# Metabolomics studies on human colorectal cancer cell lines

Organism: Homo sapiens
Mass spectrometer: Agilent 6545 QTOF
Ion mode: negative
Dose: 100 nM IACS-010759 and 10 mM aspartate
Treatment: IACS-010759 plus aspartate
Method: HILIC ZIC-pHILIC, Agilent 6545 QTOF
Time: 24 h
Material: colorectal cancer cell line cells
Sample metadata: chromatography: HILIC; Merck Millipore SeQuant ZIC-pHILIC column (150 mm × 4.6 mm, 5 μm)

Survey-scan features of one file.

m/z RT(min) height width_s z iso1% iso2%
513.163 28.89 4.6e3 51 - - -
265.148 28.90 4.3e3 10 - - -
293.197 28.90 2.7e3 11 - - -
418.097 28.90 2.5e3 7 - - -
380.998 28.91 2.6e3 5 - - -
485.157 28.93 3.9e3 12 - - -
499.174 28.93 3.3e3 9 - - -
326.206 28.93 2.8e3 7 - - -
500.150 28.93 2.6e3 20 - - -
606.016 28.93 2.2e3 11 - - -
344.998 28.94 3.4e3 8 - - -
426.079 28.94 2.9e3 16 - - -
437.087 28.94 2.9e3 21 - - -
488.961 28.94 2.4e3 9 - - -
313.169 28.94 2.2e3 11 - - -
90.010 28.95 8.8e3 107 - - -
276.044 28.95 4.6e3 18 - - -
165.036 28.95 4.4e3 60 - - -
254.001 28.95 2.6e3 21 - - -
164.003 28.95 2.3e3 13 - - -
209.009 28.95 2.1e3 45 - - -
162.956 28.96 4.6e3 7 - - -
281.002 28.96 4.5e3 14 - - -
109.942 28.96 4.1e3 22 - - -
560.897 28.96 3.0e3 9 - - -
528.040 28.97 6.6e3 53 1 31 -
332.902 28.97 4.0e3 27 - - -
184.938 28.97 3.6e3 17 - - -
438.963 28.97 2.6e3 15 - - -
265.167 28.97 2.3e3 8 - - -
250.996 28.97 2.3e3 5 - - -
499.148 28.98 7.1e3 55 - - -
471.116 28.98 2.8e3 23 - - -
132.937 28.98 2.4e3 11 - - -
345.043 28.98 2.1e3 18 - - -
397.083 28.99 4.8e3 21 - - -
79.958 28.99 4.5e3 25 - - -
90.022 28.99 4.4e3 106 - - -
265.151 28.99 4.1e3 24 - - -
100.946 28.99 2.4e3 11 - - -
538.957 28.99 2.3e3 22 - - -
288.995 28.99 2.2e3 6 - - -
139.999 28.99 2.1e3 8 - - -
294.982 28.99 2.1e3 15 - - -
417.095 29.00 9.7e3 6 - - -
208.025 29.00 9.0e3 57 1 22 -
111.013 29.00 3.3e3 98 - - -
253.528 29.00 3.0e3 18 - - -
326.209 29.00 2.9e3 5 - - -
339.924 29.00 2.4e3 16 - - -
99.926 29.00 2.3e3 4 - - -
358.879 29.00 2.1e3 5 - - -
344.041 29.02 7.6e3 66 - - -
604.014 29.02 7.4e3 30 1 42 -
297.173 29.02 5.3e3 37 - - -
484.904 29.02 4.3e3 7 - - -
347.103 29.02 4.0e3 34 - - -
293.889 29.02 3.1e3 5 - - -
312.192 29.02 3.1e3 15 - - -
411.112 29.02 3.0e3 7 - - -
298.156 29.02 2.6e3 13 - - -
233.039 29.02 2.5e3 19 - - -
534.808 29.02 2.5e3 3 - - -
178.910 29.02 2.5e3 5 - - -
416.871 29.02 2.2e3 3 - - -
577.818 29.02 2.1e3 4 - - -
485.132 29.03 7.9e3 22 1 33 -
339.221 29.03 7.1e3 85 - - -
164.051 29.03 6.5e3 76 - - -
414.898 29.03 4.4e3 8 - - -
250.977 29.03 4.3e3 18 - - -
380.926 29.03 3.6e3 7 - - -
251.049 29.03 3.4e3 35 - - -
652.109 29.03 2.6e3 3 - - -
332.924 29.03 2.5e3 5 - - -
116.928 29.03 2.3e3 4 - - -
501.839 29.03 2.3e3 5 - - -
480.969 29.03 2.1e3 16 - - -
234.922 29.03 2.0e3 5 - - -
561.859 29.03 2.0e3 8 - - -
364.892 29.04 3.3e3 24 - - -
362.895 29.04 2.6e3 20 - - -
235.006 29.04 2.5e3 18 - - -
276.063 29.04 2.3e3 14 - - -
364.913 29.04 2.1e3 9 - - -
311.902 29.04 2.0e3 3 - - -
344.061 29.05 4.2e3 17 - - -
340.203 29.05 3.9e3 62 - - -
376.030 29.05 2.7e3 66 - - -
381.905 29.05 2.2e3 8 - - -
327.182 29.05 2.2e3 5 - - -
499.172 29.06 3.5e3 5 - - -
544.991 29.06 3.4e3 3 - - -
241.983 29.06 2.2e3 3 - - -
194.989 29.06 2.2e3 6 - - -
128.035 29.06 2.0e3 5 - - -
164.003 29.07 2.4e3 11 - - -
605.112 29.11 2.0e3 14 - - -
255.252 29.13 2.6e3 20 - - -
630.013 29.18 2.4e3 19 - - -
79.969 29.18 2.0e3 16 - - -
560.899 29.20 2.9e3 7 - - -
527.067 29.21 4.2e3 7 - - -
347.125 29.21 2.5e3 26 - - -
294.134 29.22 2.5e3 20 - - -
355.078 29.23 3.2e3 53 - - -
191.018 29.23 3.1e3 91 - - -
339.923 29.23 2.0e3 8 - - -
247.454 29.24 6.6e3 5 - - -
328.924 29.24 6.1e3 62 - - -
268.993 29.24 2.9e3 67 - - -
380.998 29.24 2.9e3 5 - - -
165.018 29.25 7.1e3 66 - - -
208.042 29.25 4.2e3 78 - - -
254.017 29.25 2.9e3 13 - - -
254.001 29.25 2.4e3 7 - - -
471.118 29.25 2.1e3 8 - - -
166.070 29.27 2.2e3 32 - - -
426.085 29.29 2.1e3 5 - - -
250.977 29.31 4.5e3 43 - - -
238.979 29.31 2.7e3 21 - - -
411.112 29.31 2.4e3 15 - - -
181.007 29.31 2.2e3 11 - - -
338.992 29.31 2.2e3 5 - - -
265.148 29.32 3.9e3 22 - - -
652.112 29.32 2.9e3 5 - - -
326.208 29.32 2.4e3 18 - - -
223.188 29.32 2.2e3 11 - - -
345.043 29.32 2.1e3 15 - - -
438.964 29.32 2.0e3 8 - - -
670.096 29.33 5.2e3 61 - - -
328.945 29.33 3.3e3 56 - - -
335.034 29.33 2.8e3 7 - - -
440.894 29.33 2.8e3 8 - - -
292.894 29.33 2.8e3 4 - - -
474.841 29.33 2.4e3 4 - - -
442.870 29.33 2.3e3 3 - - -
414.877 29.33 2.2e3 4 - - -
544.990 29.34 3.4e3 3 - - -
407.901 29.34 2.0e3 7 - - -
265.167 29.35 2.2e3 15 - - -
292.890 29.38 2.1e3 3 - - -
77.971 29.38 2.0e3 6 - - -
437.089 29.39 3.4e3 40 - - -
247.454 29.40 7.0e3 6 - - -
397.083 29.40 4.7e3 5 - - -
269.014 29.42 2.2e3 6 - - -
254.002 29.43 2.6e3 8 - - -
426.077 29.43 2.3e3 22 - - -
373.104 29.43 2.0e3 14 - - -
121.030 29.44 4.4e3 64 - - -
116.929 29.44 2.6e3 34 - - -
131.007 29.44 2.1e3 18 - - -
347.104 29.45 4.9e3 78 - - -
528.064 29.45 2.6e3 8 - - -
544.991 29.47 3.7e3 5 - - -
292.894 29.47 2.4e3 3 - - -
484.904 29.48 2.6e3 9 - - -
259.923 29.48 2.4e3 15 - - -
426.081 29.48 2.1e3 15 - - -
247.461 29.49 6.5e3 9 - - -
853.164 29.49 3.7e3 58 1 57 -
544.845 29.49 2.7e3 24 - - -
79.969 29.49 2.4e3 14 - - -
310.904 29.49 2.3e3 3 - - -
265.151 29.50 4.4e3 9 - - -
344.062 29.50 4.0e3 20 - - -
338.971 29.50 3.6e3 26 - - -
251.049 29.50 3.3e3 14 - - -
396.887 29.50 3.0e3 16 - - -
671.094 29.50 2.9e3 59 - - -
326.208 29.50 2.9e3 27 - - -
605.017 29.50 2.8e3 22 - - -
121.043 29.50 2.8e3 114 - - -
379.907 29.50 2.8e3 18 - - -
347.125 29.50 2.7e3 11 - - -
233.038 29.50 2.7e3 38 - - -
95.992 29.50 2.4e3 18 - - -
397.865 29.50 2.2e3 7 - - -
166.070 29.50 2.0e3 16 - - -
155.989 29.51 8.2e3 76 - - -
232.943 29.51 3.2e3 7 - - -
474.841 29.51 3.0e3 7 - - -
358.880 29.51 3.0e3 21 - - -
414.877 29.51 2.7e3 9 - - -
136.937 29.51 2.6e3 27 - - -
471.117 29.51 2.5e3 12 - - -
224.020 29.51 2.4e3 47 - - -
137.940 29.51 2.4e3 19 - - -
335.922 29.51 2.3e3 8 - - -
525.574 29.51 2.1e3 3 - - -
297.173 29.52 4.4e3 32 - - -
156.004 29.52 4.2e3 86 - - -
292.891 29.52 3.8e3 3 - - -
189.032 29.52 3.7e3 33 - - -
391.092 29.52 3.3e3 72 - - -
312.192 29.52 3.0e3 13 - - -
726.106 29.52 2.8e3 39 - - -
135.961 29.52 2.8e3 9 - - -
441.871 29.52 2.7e3 22 - - -
